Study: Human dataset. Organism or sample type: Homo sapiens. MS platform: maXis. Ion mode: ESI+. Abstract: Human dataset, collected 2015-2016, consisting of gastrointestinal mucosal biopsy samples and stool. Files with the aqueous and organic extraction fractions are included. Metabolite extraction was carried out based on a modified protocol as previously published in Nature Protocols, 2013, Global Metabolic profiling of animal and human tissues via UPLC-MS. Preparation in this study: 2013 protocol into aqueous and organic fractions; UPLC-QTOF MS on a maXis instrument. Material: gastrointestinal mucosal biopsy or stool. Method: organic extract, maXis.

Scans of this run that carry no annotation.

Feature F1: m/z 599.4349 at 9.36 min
m/e: 105.003 109.100 110.975 117.093 124.081 147.115 245.081 260.169 293.091 303.216 319.193 319.390 320.195 321.204 321.216 321.257 322.240 324.138 331.192 337.101 337.204 338.207 338.336 339.209 354.699 355.215 356.216 360.218 361.220 362.985 386.021 401.083 401.162 420.295 487.193 527.260
rel. int.: 14 16 14 13 14 13 14 21 13 14 549 18 105 30 24 19 15 14 15 14 999 261 14 53 15 103 26 71 16 13 14 14 15 14 14 13

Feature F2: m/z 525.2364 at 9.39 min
m/e: 123.042 139.111 175.018 185.169 218.124 259.157 283.106 310.101 313.130 319.206 319.366 335.163 339.263 343.200 346.127 353.201 361.190 382.246 382.654 383.079 391.168 392.170 408.128 415.130 415.158 441.161 446.515 463.388 466.125 472.194 493.238 500.171 511.806 514.547 523.397 525.239
rel. int.: 39 49 68 51 51 46 46 51 42 67 47 45 45 72 73 40 43 43 48 43 75 107 45 45 46 45 57 48 63 42 39 47 51 64 55 999

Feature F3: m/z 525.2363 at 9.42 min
m/e: 109.096 132.990 155.013 184.075 186.091 210.922 237.050 269.106 319.216 323.190 337.159 337.198 339.212 343.194 348.768 353.676 357.136 363.175 364.127 365.237 366.234 381.072 391.164 393.183 395.063 436.096 439.269 442.114 459.207 464.194 465.249 480.713 485.069 485.157 522.273 525.235
rel. int.: 61 57 75 74 79 59 102 72 67 82 98 75 74 90 59 89 77 67 80 74 59 71 161 67 62 77 62 92 59 66 84 75 61 59 66 999

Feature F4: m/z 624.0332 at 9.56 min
m/e: 289.943 331.952 351.960 393.970 413.979 415.970 455.988 457.981 475.994 477.987 478.988 540.006 541.005 558.015 622.030 624.035
rel. int.: 16 19 14 32 23 20 32 12 35 44 14 158 22 48 999 34

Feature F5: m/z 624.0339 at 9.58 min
m/e: 269.937 331.954 351.958 353.958 373.963 393.969 413.977 415.974 455.989 475.993 477.988 540.006 541.007 558.018 622.030 624.033
rel. int.: 15 11 19 12 11 28 19 26 31 41 55 142 22 42 999 23

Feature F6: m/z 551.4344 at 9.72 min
m/e: 101.062 109.104 125.101 137.053 145.123 155.007 169.103 183.071 192.959 249.115 257.244 258.245 263.129 265.089 285.228 294.228 295.193 296.198 303.218 313.205 314.206 315.207 316.213 331.215 332.214 335.203 336.232 349.226 354.230 376.396 377.395 420.822 475.283 506.390 531.403 549.397
rel. int.: 76 82 60 60 64 78 78 67 60 67 280 80 76 67 123 83 594 122 66 846 192 67 66 999 155 96 65 85 60 78 97 62 65 65 82 78

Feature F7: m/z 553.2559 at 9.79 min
m/e: 111.044 117.958 154.990 175.064 189.042 199.069 213.938 255.092 257.159 258.114 264.129 285.112 293.179 293.879 294.193 295.190 313.207 314.210 315.232 321.216 323.737 331.211 333.016 344.252 349.233 399.287 400.995 405.323 417.817 419.183 425.201 429.126 452.892 495.327 532.328 553.255
rel. int.: 37 49 48 35 42 49 43 37 41 49 45 44 49 42 42 65 82 61 55 41 37 108 45 40 56 44 46 47 51 75 56 40 36 41 43 999

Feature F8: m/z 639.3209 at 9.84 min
m/e: 138.050 175.028 184.079 206.126 207.050 250.939 281.192 288.923 295.191 296.201 297.124 301.119 303.940 309.135 321.049 323.180 349.211 353.186 354.195 371.195 377.094 395.210 398.179 411.699 457.019 465.074 527.192 537.506 557.534 571.045 583.088 583.259 584.268 619.237 637.322 639.319
rel. int.: 91 204 117 95 120 105 124 97 107 95 163 91 105 107 136 130 101 999 332 130 202 117 97 120 117 130 189 95 91 136 101 418 208 119 109 686

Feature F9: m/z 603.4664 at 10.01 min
m/e: 95.085 153.130 163.010 191.183 247.235 271.055 305.218 305.935 306.178 306.237 319.191 321.210 322.211 323.211 325.197 325.358 337.199 339.220 339.294 339.321 340.223 349.229 352.203 356.989 357.143 357.232 358.233 359.258 361.935 362.241 363.245 365.960 380.252 404.810 568.413 600.429
rel. int.: 19 21 14 16 15 18 15 18 19 14 15 446 100 29 19 19 15 999 16 18 271 18 17 18 18 233 72 16 17 20 29 18 27 23 17 15

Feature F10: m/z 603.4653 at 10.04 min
m/e: 97.102 107.054 203.054 203.091 204.076 228.982 250.178 255.117 265.258 320.713 321.209 321.332 322.214 323.221 323.234 327.245 337.203 339.220 339.316 340.224 340.300 340.800 342.236 342.983 343.225 357.116 357.173 357.232 357.316 358.233 362.234 363.243 380.252 398.286 469.310 583.448
rel. int.: 17 16 15 17 16 16 19 19 15 15 490 19 133 42 43 15 18 999 20 207 20 16 15 15 16 28 15 287 16 72 28 27 17 16 14 14

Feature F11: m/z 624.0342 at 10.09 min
m/e: 289.940 290.927 331.954 351.958 353.955 373.959 393.970 413.977 415.971 455.986 475.994 477.987 540.004 541.008 558.016 559.020 621.307 622.028 624.032
rel. int.: 15 14 24 18 19 11 37 29 18 23 32 63 153 31 54 11 12 999 31

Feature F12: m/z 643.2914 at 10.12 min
m/e: 118.081 123.035 144.077 173.023 182.982 184.076 184.114 251.976 264.283 267.141 312.126 339.218 358.166 371.219 371.309 372.226 373.225 375.170 376.180 389.238 391.171 392.236 409.190 450.193 457.192 478.769 479.309 483.312 539.855 560.945 589.143 621.311 623.325 632.183 641.429 643.291
rel. int.: 35 30 26 31 40 38 29 32 31 29 27 68 35 106 29 56 29 40 50 39 27 35 36 34 27 39 32 28 32 33 33 33 35 28 28 999

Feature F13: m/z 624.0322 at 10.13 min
m/e: 289.940 331.951 351.959 352.942 393.969 413.976 415.971 433.154 434.155 455.984 475.992 477.988 540.004 541.010 558.017 559.014 565.246 621.308 622.029 622.312 624.032
rel. int.: 11 25 17 12 27 18 19 29 17 32 31 63 138 22 45 13 18 136 999 79 32

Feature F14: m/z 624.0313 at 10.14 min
m/e: 245.932 331.953 351.959 353.951 393.969 413.973 415.972 433.153 455.986 475.992 477.988 478.988 540.005 541.008 558.015 565.244 621.308 622.028 622.312 624.030
rel. int.: 11 16 14 10 33 23 21 29 30 35 63 11 131 25 51 18 127 999 66 34

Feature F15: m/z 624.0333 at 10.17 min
m/e: 269.936 274.930 289.942 329.960 331.952 351.959 393.971 413.978 415.972 455.986 475.993 477.988 478.989 540.006 541.009 558.016 559.025 565.248 621.310 622.030 622.314 624.033
rel. int.: 13 12 15 12 28 19 40 25 15 28 38 57 13 148 19 54 12 13 56 999 24 34

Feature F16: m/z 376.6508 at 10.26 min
m/e: 104.063 105.070 119.089 132.093 135.124 136.939 145.103 147.116 148.121 159.110 161.124 188.963 206.975 207.032 216.892 218.971 231.070 231.142 236.979 262.064 270.032 277.100 284.960 285.106 286.936 305.047 307.038 325.145 330.984 344.975 361.105 372.982
rel. int.: 91 131 82 203 82 106 110 999 142 101 82 131 203 87 93 142 87 91 91 91 192 85 89 95 89 140 131 84 91 84 103 131

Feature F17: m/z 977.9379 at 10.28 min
m/e: 147.117 581.242 582.245 637.304 638.307 639.306 659.287 659.789 660.290 661.292 662.301 677.296 700.311 701.317 974.430 974.929 975.429 975.931
rel. int.: 19 42 20 145 56 18 999 21 400 110 14 17 45 19 17 17 24 11

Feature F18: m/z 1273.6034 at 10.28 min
m/e: 393.086 525.179 526.181 581.242 582.245 583.248 637.306 638.309 639.311 640.316 1273.605
rel. int.: 22 43 13 430 147 29 999 391 87 13 13

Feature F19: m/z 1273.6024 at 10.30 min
m/e: 337.022 393.085 525.181 526.183 581.243 582.244 583.248 584.258 637.306 638.308 639.309 640.311 1273.608
rel. int.: 16 27 48 14 487 149 30 12 999 431 85 15 14

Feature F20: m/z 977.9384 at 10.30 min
m/e: 147.117 581.239 582.244 637.307 638.311 639.310 659.287 659.789 660.290 661.292 662.287 677.296 700.313 701.317 974.431 974.930 975.426
rel. int.: 11 35 17 103 66 18 999 11 387 110 19 28 53 18 15 14 16

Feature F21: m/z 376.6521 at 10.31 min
m/e: 104.063 105.069 117.076 118.073 118.924 119.083 129.072 131.081 132.092 133.100 137.042 147.117 148.120 185.098 188.969 190.004 212.953 221.174 223.064 229.093 240.992 251.011 269.031 287.042 295.174 304.954 305.042 322.972 324.049 328.956 330.986 341.948 347.264 350.260 365.138 374.318
rel. int.: 77 179 133 110 87 81 75 85 75 102 91 999 210 104 102 83 81 127 118 102 89 110 206 95 120 89 77 98 89 191 93 95 100 91 75 98

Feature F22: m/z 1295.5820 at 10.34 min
m/e: 171.068 322.996 515.726 581.224 582.229 610.378 635.867 637.276 637.322 638.301 639.310 659.146 659.286 659.627 659.785 659.980 660.288 660.460 661.299 662.650 662.721 663.927 664.343 677.292 686.036 700.316 701.299 741.585 741.720 837.121 843.941 887.154 934.121 937.427 992.342 1033.556
rel. int.: 52 47 44 87 50 62 86 68 42 69 69 51 999 47 83 50 717 41 97 65 42 48 45 66 50 144 41 44 42 47 50 53 44 62 41 42

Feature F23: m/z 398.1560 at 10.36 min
m/e: 93.986 103.994 115.963 117.962 132.099 133.098 139.889 140.892 146.989 147.115 149.021 159.966 161.133 170.969 174.992 184.072 185.069 198.890 202.980 206.969 207.187 243.970 247.092 271.938 274.932 311.953 329.964 331.958 332.193 334.984 357.004 396.473
rel. int.: 225 320 714 500 275 380 320 230 260 999 310 240 290 270 230 405 225 220 330 215 295 220 310 215 245 280 250 415 225 235 529 245

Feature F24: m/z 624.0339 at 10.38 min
m/e: 287.947 289.942 290.929 331.953 351.959 352.946 353.952 373.965 393.971 411.982 413.976 415.972 455.988 475.994 477.990 478.992 540.006 541.008 558.018 622.031 624.032
rel. int.: 14 19 13 17 11 12 10 13 43 11 29 32 23 38 66 15 155 22 62 999 30

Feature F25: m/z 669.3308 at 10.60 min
m/e: 158.965 181.025 182.043 184.075 189.037 206.117 245.090 262.932 294.880 301.159 313.119 314.092 349.850 366.021 369.181 370.194 371.181 389.871 412.244 416.806 506.394 532.111 540.832 557.203 558.212 560.912 575.872 602.903 613.270 614.272 614.314 615.216 615.274 626.339 637.300 669.334
rel. int.: 104 525 99 137 121 104 192 108 132 254 276 126 126 93 981 154 104 101 97 99 106 104 139 536 130 97 93 106 542 496 192 99 240 115 137 999

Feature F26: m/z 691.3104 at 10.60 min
m/e: 109.100 115.967 150.941 159.118 184.071 238.837 259.975 263.119 281.231 310.869 310.915 314.851 325.110 373.356 392.792 423.083 426.331 445.851 457.775 474.364 476.803 491.366 530.748 551.721 554.352 559.198 560.111 560.154 610.713 612.962 622.030 635.235 636.269 661.253 687.032 691.313
rel. int.: 35 24 46 32 33 33 37 25 25 27 30 27 37 32 37 33 24 25 30 37 24 30 25 28 37 28 33 33 29 35 34 46 34 33 25 999

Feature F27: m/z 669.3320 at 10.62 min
m/e: 143.083 153.133 177.163 181.027 184.068 220.158 231.931 245.181 246.101 283.146 283.278 301.153 313.113 313.973 369.183 370.188 371.184 383.220 395.943 397.175 398.819 398.938 406.454 476.791 542.751 556.890 557.201 566.361 573.492 586.534 613.267 614.269 629.361 652.314 654.094 669.333
rel. int.: 95 87 110 538 110 196 122 134 172 124 120 292 360 87 757 122 87 91 101 87 87 124 95 93 110 105 99 89 87 116 999 283 89 99 103 761

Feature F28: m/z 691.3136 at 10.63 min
m/e: 151.076 161.092 164.926 183.041 184.070 199.089 226.966 316.871 329.005 331.947 352.054 352.981 369.185 387.196 398.179 411.869 422.731 432.762 450.773 456.113 458.969 493.734 507.350 532.378 556.839 571.236 582.012 582.123 611.339 635.263 635.512 641.003 641.976 671.354 685.105 691.317
rel. int.: 63 67 79 73 73 70 66 75 63 78 66 93 76 64 81 69 70 75 82 81 73 95 64 75 70 66 81 73 75 78 64 73 70 76 70 999

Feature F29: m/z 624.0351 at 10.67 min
m/e: 311.948 331.953 333.950 351.963 393.970 395.970 413.979 415.977 455.988 457.983 475.996 477.991 540.007 541.009 558.018 622.032 624.036
rel. int.: 12 18 11 16 46 12 26 20 31 12 29 70 169 19 54 999 31

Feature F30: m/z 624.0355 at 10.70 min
m/e: 289.942 331.952 351.962 393.969 395.967 413.977 415.971 455.986 457.985 475.993 477.989 540.006 541.008 558.016 622.030 624.032
rel. int.: 13 17 18 28 11 21 17 31 20 29 58 143 19 56 999 32

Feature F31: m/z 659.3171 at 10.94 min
m/e: 76.060 184.074 186.886 228.948 241.093 254.856 282.283 289.111 292.103 295.149 304.928 307.105 346.192 357.070 390.829 407.890 412.808 416.971 428.766 451.760 462.329 478.334 485.296 486.089 488.792 489.170 521.362 523.268 524.994 526.738 581.827 585.154 622.045 634.301 657.352 659.317
rel. int.: 83 145 70 122 81 72 85 85 83 85 79 75 81 75 77 89 95 75 77 83 73 95 73 81 72 73 72 120 75 75 77 79 139 93 89 999

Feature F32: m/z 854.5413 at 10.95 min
m/e: 86.096 98.984 146.974 179.101 184.072 185.083 186.077 206.053 208.003 210.087 232.967 296.124 300.013 306.902 345.217 348.912 376.044 416.862 503.251 516.294 578.505 592.610 602.520 621.301 624.346 654.300 765.120 769.500 781.050 781.367 795.606 801.393 826.260 833.604 837.153 854.541
rel. int.: 93 98 84 80 999 126 87 121 113 82 121 106 80 76 78 76 69 76 102 74 71 108 102 74 85 71 82 102 84 84 82 84 85 74 91 76

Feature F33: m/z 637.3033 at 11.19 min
m/e: 95.083 107.964 133.100 162.994 163.119 175.109 181.024 184.077 189.161 197.134 215.140 221.864 239.053 257.194 264.267 271.200 290.942 295.088 337.028 339.171 349.072 369.172 393.087 394.098 446.090 449.147 450.149 462.792 469.137 475.022 524.913 579.167 581.246 582.242 583.398 637.304
rel. int.: 57 55 53 53 52 49 45 93 100 50 67 51 93 64 46 89 54 48 61 57 45 48 61 57 56 317 81 45 53 49 50 58 89 65 45 999

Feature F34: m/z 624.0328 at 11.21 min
m/e: 289.942 329.960 331.951 351.959 352.942 393.971 395.966 413.974 415.970 455.986 457.984 475.991 477.989 540.005 541.007 558.014 559.023 622.029 624.032
rel. int.: 12 10 21 11 11 37 11 24 18 30 11 28 59 140 15 48 12 999 28

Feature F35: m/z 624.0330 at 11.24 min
m/e: 331.953 351.961 393.971 413.976 415.972 455.985 457.986 475.992 477.988 540.005 541.009 558.015 622.028 624.034
rel. int.: 12 12 22 12 16 23 11 26 57 148 20 52 999 20

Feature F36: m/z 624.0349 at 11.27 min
m/e: 269.935 289.945 290.931 331.956 351.961 393.972 413.976 415.975 416.962 455.986 475.998 477.990 540.007 541.011 558.018 622.031 624.036
rel. int.: 14 10 11 24 12 35 18 17 12 25 25 62 122 19 47 999 32

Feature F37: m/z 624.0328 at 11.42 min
m/e: 269.936 289.943 331.953 351.959 393.970 395.965 413.977 415.973 455.985 457.983 475.992 477.988 540.004 541.008 558.014 622.029 624.033
rel. int.: 12 15 16 19 27 10 25 26 37 10 44 57 150 24 52 999 23

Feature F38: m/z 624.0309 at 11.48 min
m/e: 125.991 289.943 329.954 331.952 333.948 351.959 352.955 354.938 373.964 393.972 413.974 414.966 415.970 455.987 457.981 475.990 477.988 478.987 540.004 541.010 558.016 559.019 622.028 624.032
rel. int.: 14 21 14 22 11 13 10 11 16 35 27 10 27 26 13 37 76 14 181 22 60 10 999 38

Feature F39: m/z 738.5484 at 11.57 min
m/e: 125.134 146.980 184.074 206.068 207.141 229.986 277.154 331.718 332.988 383.040 392.315 393.076 394.237 399.828 412.652 415.215 417.314 420.181 423.443 426.812 434.697 447.719 479.331 484.333 486.706 520.408 551.483 587.956 589.008 595.664 622.023 648.587 665.657 666.844 736.505 738.546
rel. int.: 97 83 153 89 61 63 74 57 57 81 80 54 69 100 70 66 93 61 57 61 81 55 80 55 58 54 55 72 83 54 54 63 54 58 83 999

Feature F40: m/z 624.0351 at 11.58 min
m/e: 125.991 274.933 289.942 290.927 329.956 331.952 349.972 351.960 353.952 393.970 413.976 415.972 455.986 457.986 475.996 477.988 540.006 541.009 558.017 622.030 624.035
rel. int.: 11 16 18 11 11 26 10 21 14 30 27 22 23 17 40 57 161 30 47 999 31
